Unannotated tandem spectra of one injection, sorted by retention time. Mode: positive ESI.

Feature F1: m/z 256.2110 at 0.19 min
strong (>30%): 133.0029
medium (5-30%): 222.0251 217.9597 207.8719 197.8990 181.9573 173.9649 167.0650 156.1915 154.8892 124.8660 121.0609 116.9677 64.8996

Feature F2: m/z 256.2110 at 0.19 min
strong (>30%): 241.1075 132.9997
medium (5-30%): 221.0040 218.9530 217.9586 199.9490 197.0354 176.9284 173.9698 173.1232 169.9286 149.9517 149.0861 83.0868

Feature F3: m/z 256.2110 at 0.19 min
strong (>30%): 222.8713 216.0496 184.0326 176.9281 173.9621 137.0137 133.0025
medium (5-30%): 241.0915 217.9573 199.1462 196.9091 194.9289 171.8540 72.0464

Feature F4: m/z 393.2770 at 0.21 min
strong (>30%): 357.2179 311.1656 303.1881 242.8315 170.0054
medium (5-30%): 389.9240 351.1663 349.1977 349.0626 312.8133 305.2357 161.1389 132.0031 77.0999

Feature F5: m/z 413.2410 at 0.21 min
strong (>30%): 399.1977 397.2786 397.2552 396.2643 368.2392 355.9404 353.2276 327.2163 327.1961 297.1341 290.9149 149.1247 133.9820 121.1018

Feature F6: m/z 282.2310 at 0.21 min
strong (>30%): 247.2435 243.0407 242.9599 223.8727 213.8881 195.9265 187.9393 177.1605 172.8637 161.9284 155.0207 131.0850 131.0534 130.0067

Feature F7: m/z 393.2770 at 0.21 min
strong (>30%): 311.1646 309.1544 232.9066
medium (5-30%): 359.0020 353.0092 349.1950 349.0500 334.8279 303.1891 268.8394 268.1815 260.8543 193.0252 153.9886

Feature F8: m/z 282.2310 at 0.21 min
strong (>30%): 265.2616 247.2390 241.0594 213.8869 187.8689 152.9039 128.1099
medium (5-30%): 267.0801 218.9576 211.8908 211.0178 201.8716 201.8540 113.9620

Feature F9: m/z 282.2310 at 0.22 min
strong (>30%): 267.1215 213.8866 197.9211 172.9702 172.8587 157.9236 150.1307 135.1158
medium (5-30%): 267.0072 241.8798 239.1731 197.8954 179.0154 109.1017

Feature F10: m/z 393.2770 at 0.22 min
strong (>30%): 311.1635 258.1207
medium (5-30%): 352.0606 342.8433 320.8082 311.1497 310.9376 309.1520 303.1915 253.9334 245.0580 155.9808 140.9115 138.9853

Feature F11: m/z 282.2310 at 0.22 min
strong (>30%): 243.9692 240.9832 223.8808 221.2195 214.9296 214.9151 213.8863 200.8549 198.8611 196.9084 184.9119 172.8613 157.8743 149.1310

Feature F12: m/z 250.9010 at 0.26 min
strong (>30%): 234.0007 226.8629 205.0144 204.9499 194.9608 190.9122 161.0239 160.9595
medium (5-30%): 233.1059 161.9229 155.0815 152.0583 148.9069 88.9139

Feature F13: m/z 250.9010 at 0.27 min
strong (>30%): 223.1426 204.9494
medium (5-30%): 237.1604 234.0559 234.0017 233.0211 222.9513 220.0562 215.9643 192.9761 192.8993 161.9219 160.9891 160.9564

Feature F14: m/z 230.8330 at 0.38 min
strong (>30%): 190.9420 174.9350 172.9346
medium (5-30%): 214.2310 214.1600 190.9558 160.9117 153.0833 148.9913 148.9090 145.0129 128.9470 128.9374 108.0953

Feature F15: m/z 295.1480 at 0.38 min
strong (>30%): 214.9176
medium (5-30%): 186.9221 170.9291 158.9295 140.9157
weak (<5%): 257.0443 215.9264 215.0149 209.0834 96.9220 84.9577

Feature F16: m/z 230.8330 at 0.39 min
strong (>30%): 190.9446 172.9336
medium (5-30%): 213.0713 189.9325 189.0438 187.0301 170.0897 161.9108 159.0911 156.0202 151.0954 145.0112 128.9389 97.1040

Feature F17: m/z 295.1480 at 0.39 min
strong (>30%): 214.9178
medium (5-30%): 186.9243 170.9253 158.9275 140.9180
weak (<5%): 257.0350 215.9180 213.0479 211.0626 210.9052 210.1029 210.0728 205.0208 84.9606

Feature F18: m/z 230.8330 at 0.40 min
strong (>30%): 212.0157 190.9451
medium (5-30%): 203.1231 197.0719 192.9729 190.9934 190.0985 189.0398 179.1110 173.9004 172.9353 168.0256 158.1093 128.9463

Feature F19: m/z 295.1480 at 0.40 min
strong (>30%): 214.9182 140.9162
medium (5-30%): 282.8241 273.7759 239.0911 215.9254 211.0373 208.0277 201.8970 197.8905 193.0159 187.0490 186.9202 170.9285

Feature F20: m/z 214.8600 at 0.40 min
strong (>30%): 196.0185 152.0297
medium (5-30%): 197.0259 183.9312 182.9573 174.9693 171.1153 142.9055 136.9311 132.9030 131.9279 131.0030 118.9237 83.0840

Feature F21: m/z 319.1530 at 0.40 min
strong (>30%): 233.9071 189.9121 168.0181 161.9199
medium (5-30%): 285.0106 277.0416 262.8712 260.9457 258.8699 252.8828 250.0692 238.9018 194.8882 140.8951

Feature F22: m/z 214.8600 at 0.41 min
strong (>30%): 196.0179
medium (5-30%): 200.0174 198.0055 197.0235 197.0129 183.9384 152.0291 133.9251 131.9230 111.0637
weak (<5%): 175.9901 173.0803 169.0279 142.9105

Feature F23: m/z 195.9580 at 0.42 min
strong (>30%): 116.9764 106.9920
medium (5-30%): 181.0250 158.9642 158.0049 79.0018 72.9854 72.9420
weak (<5%): 182.0351 168.0613 140.9504 137.9527 125.0039 98.9542

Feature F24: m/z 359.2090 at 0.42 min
strong (>30%): 90.9762
medium (5-30%): 340.2498 323.2317 315.1905 305.2123 245.1956 226.9588 172.8845 158.9749 158.9633 122.0956
weak (<5%): 318.0638 317.2439 244.1829

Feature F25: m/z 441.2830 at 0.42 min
strong (>30%): 401.9977 90.9769
medium (5-30%): 403.2052 401.1962 394.0385 377.1652 350.1235 340.2084 327.8863 316.1641 315.1605 304.1508 262.8762 150.1039

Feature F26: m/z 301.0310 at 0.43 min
strong (>30%): 297.3665 264.9991 261.1537 196.9272 191.0398 168.9718
medium (5-30%): 282.0543 263.1250 260.2574 259.0919 247.1031 218.9331 190.8721 86.0932

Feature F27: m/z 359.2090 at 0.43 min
strong (>30%): 90.9775
medium (5-30%): 318.1803 288.1944 226.9583 224.9557 208.9043 158.9662 158.9543
weak (<5%): 341.1985 323.1974 255.8635 250.8769 226.9439 207.9122

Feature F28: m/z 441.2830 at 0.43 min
strong (>30%): 375.1317 357.1819 315.1548 90.9775
medium (5-30%): 425.2496 380.2588 364.0857 326.9368 307.0947 306.8975 304.8999 218.9416 172.0084 135.1263

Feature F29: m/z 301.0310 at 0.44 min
strong (>30%): 267.1983 254.2005 242.1755 217.8502 202.8963 190.9460 185.9006 174.8751 172.8644 129.8686 128.8778 109.1054 86.1003 79.0560

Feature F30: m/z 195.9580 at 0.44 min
strong (>30%): 179.0645 158.0021 116.9784 106.9928 88.9835
medium (5-30%): 180.0247 180.0082 176.9540 168.0814 154.9386 153.0566 142.0823 96.9571 72.9873

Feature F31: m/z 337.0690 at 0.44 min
strong (>30%): 299.1660 281.8728 281.1460 204.0347 203.0695
medium (5-30%): 320.2545 304.1831 300.8918 265.2452 220.0960 202.8800 201.1654 180.9794 110.1016

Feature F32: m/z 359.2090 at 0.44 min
strong (>30%): 341.2563 340.2424 323.2152 303.1712 274.8717 255.1615 245.2039 244.1981 219.0762 215.1273 212.0180 159.0283 158.9628 90.9746

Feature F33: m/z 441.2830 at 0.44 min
strong (>30%): 341.0156 315.1605 226.9536 189.0081 90.9736
medium (5-30%): 403.2045 400.0636 367.8055 364.1502 332.9837 314.8427 312.1719 296.7827 272.8038

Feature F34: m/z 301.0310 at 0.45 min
strong (>30%): 268.9830 230.9968 202.9484 172.8602 170.0090 133.0989
medium (5-30%): 262.9528 226.8763 219.9703 217.8514 198.9761 141.9904 128.8738 93.0718

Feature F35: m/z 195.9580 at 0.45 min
strong (>30%): 158.0017 116.9771 106.9934
medium (5-30%): 181.0847 181.0206 155.0212 117.9387 96.9602 72.9913
weak (<5%): 159.0143 156.9954 154.0094 140.0350 114.9435

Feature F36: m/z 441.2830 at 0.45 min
strong (>30%): 427.2044 423.1360 388.8694 387.2767 356.8524 323.9674 315.8652 313.1586 270.7676
medium (5-30%): 397.2524 397.0435 331.9531 314.7935 287.9713

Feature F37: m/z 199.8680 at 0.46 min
strong (>30%): 183.9342 162.1236 158.0019 142.9068 116.9760 96.9635
medium (5-30%): 185.0100 160.9178 159.0247 141.9545 117.0074 106.9916 60.9978 59.9334

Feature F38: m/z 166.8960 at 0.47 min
strong (>30%): 128.9517 96.9628
medium (5-30%): 162.0190 156.9605 150.0251 147.8717 130.0079 126.8550 113.0793 109.9576 94.1002 88.9805 86.0207 64.0412

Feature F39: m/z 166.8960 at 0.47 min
strong (>30%): 130.0120 128.9517 124.9670 96.9607
medium (5-30%): 125.9666 121.9712 120.0522 110.0567 94.9641 94.0444 87.0098 84.9370 78.9984 67.9372

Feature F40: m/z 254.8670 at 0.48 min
strong (>30%): 198.9301
medium (5-30%): 240.0522 239.9559 238.0277 216.9384 209.9503 199.9293 195.9138 195.0656 194.9539 151.9223
weak (<5%): 220.9626 199.1327 166.9548

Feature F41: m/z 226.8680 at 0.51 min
strong (>30%): 214.0564 212.1123 209.0055 198.0526 190.9539 187.0236 184.9556 168.9499 166.9565 157.0124 141.9711 130.9924 122.9401 109.9487

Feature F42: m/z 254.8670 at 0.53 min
strong (>30%): 238.0285 200.1509
medium (5-30%): 194.9889 194.9506 193.0099 175.9609 168.9458 158.9704 158.9601 155.0256 142.9077 140.9487 88.0769 70.0643

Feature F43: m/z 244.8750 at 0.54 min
strong (>30%): 207.9820 206.9259 199.0463 188.9114 188.8978 185.0769 175.1536 171.0183 166.9640 161.1286 159.0287 153.0530 152.9008 91.0514

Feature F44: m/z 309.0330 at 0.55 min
strong (>30%): 263.0685 203.0498 185.0377
medium (5-30%): 245.0587 233.0574 186.0432 177.0356 177.0264 171.0240 159.0228 155.0271 143.0233 135.0216 129.0135

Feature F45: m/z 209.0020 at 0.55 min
strong (>30%): 171.0227 168.0247 167.9684 113.0228
medium (5-30%): 192.1012 169.0289 166.9892 153.0076 149.9660 149.0804 146.0659 126.9426 124.0399 116.9669

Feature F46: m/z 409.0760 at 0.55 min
strong (>30%): 363.0855 345.0735 309.0520 303.0636 285.0533 277.0455 239.0453 235.0391 199.0201 189.0359 171.0238
medium (5-30%): 257.0576 241.0320 231.0474

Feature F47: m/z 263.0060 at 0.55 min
strong (>30%): 246.0902 245.0945 227.0183 221.9958 219.1115 218.0729 179.9700 176.0731 149.0795 148.0769 136.0712 123.0230 122.0575 119.0715

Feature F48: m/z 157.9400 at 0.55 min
strong (>30%): 147.0697 144.0905 134.0505 133.0467 132.0790 129.0143 127.0484 124.0256 119.0404 116.9767 106.0328 103.0575 103.0344 85.0677

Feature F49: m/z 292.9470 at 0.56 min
strong (>30%): 279.1476 277.1203 274.1109 258.0784 248.0732 198.0369 153.0078
medium (5-30%): 278.0659 251.9663 249.1137 235.0878 232.0502 228.9726 217.0370

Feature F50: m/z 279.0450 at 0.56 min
strong (>30%): 201.0459
medium (5-30%): 202.0490 141.0653 77.0450

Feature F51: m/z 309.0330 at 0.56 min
strong (>30%): 294.0511 287.0585 278.0948 270.0097 259.0178 220.0650 171.0241 167.0054
medium (5-30%): 290.0580 268.9227 157.0065 139.0360 134.0549 124.0372

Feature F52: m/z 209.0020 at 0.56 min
strong (>30%): 194.0842 192.0662 182.0805 169.0050 168.0239 166.0835 165.0739 164.0743 162.0553 150.0457 124.0388 108.0475 99.0029
medium (5-30%): 167.9698

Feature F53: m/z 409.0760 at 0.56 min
strong (>30%): 380.0663 363.0867 327.0631 307.0259 306.0026 299.0695 277.0446 257.0563 243.0470 235.0441 217.0325 211.0545 199.0131 171.0240

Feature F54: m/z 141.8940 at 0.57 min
strong (>30%): 118.0633 117.0592 116.0484 114.0545 60.9847
medium (5-30%): 140.0654 117.0727 103.9511 102.0535 62.9308 55.0193

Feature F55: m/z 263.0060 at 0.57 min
strong (>30%): 247.0701 246.1181 246.0995 245.0892 234.1125 231.0243 230.0580 224.9760 224.0442 221.0031 218.9823 180.9961 179.9760 86.0989

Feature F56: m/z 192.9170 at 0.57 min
strong (>30%): 178.0840 176.0688 153.0147 148.0733 135.0420 134.0561
medium (5-30%): 175.0797 175.0366 166.1216 164.0655 150.0545 133.0480 122.0213 113.9396

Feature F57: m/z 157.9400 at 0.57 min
strong (>30%): 142.9913 133.0534 129.0152 117.0598 110.0971 102.9994 86.0212
medium (5-30%): 143.0733 141.0078 132.0456 131.0870 113.0116 105.0668 56.9417

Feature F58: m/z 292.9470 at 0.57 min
strong (>30%): 278.0971 275.0743 267.2191 253.9366 252.9512 252.0060 251.0128 250.0611 222.9566 221.0413 146.9753 103.0409 95.0443 87.0040

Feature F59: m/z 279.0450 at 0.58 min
strong (>30%): 201.0457
medium (5-30%): 202.0493

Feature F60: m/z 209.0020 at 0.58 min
strong (>30%): 194.0799 192.0985 192.0650 190.0961 181.0090 171.0230 169.0164 166.0911 154.0360 153.0165 150.0536 137.0197 126.9470 111.1253

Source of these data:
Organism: Lecanicillium psalliotae
Instrument: Xevo TQ MS
Study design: Pure cultures of the hyperparasitic fungus Lecanicillium psalliotae were grown on different solid substrates (oats, brown rice, white rice, coffee) to compare their metabolite profiles. Runs include blanks and a pooled QC.
Strain: H35
Medium: coffee
Data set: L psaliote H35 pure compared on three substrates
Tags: Hyperparasite fungi
MassIVE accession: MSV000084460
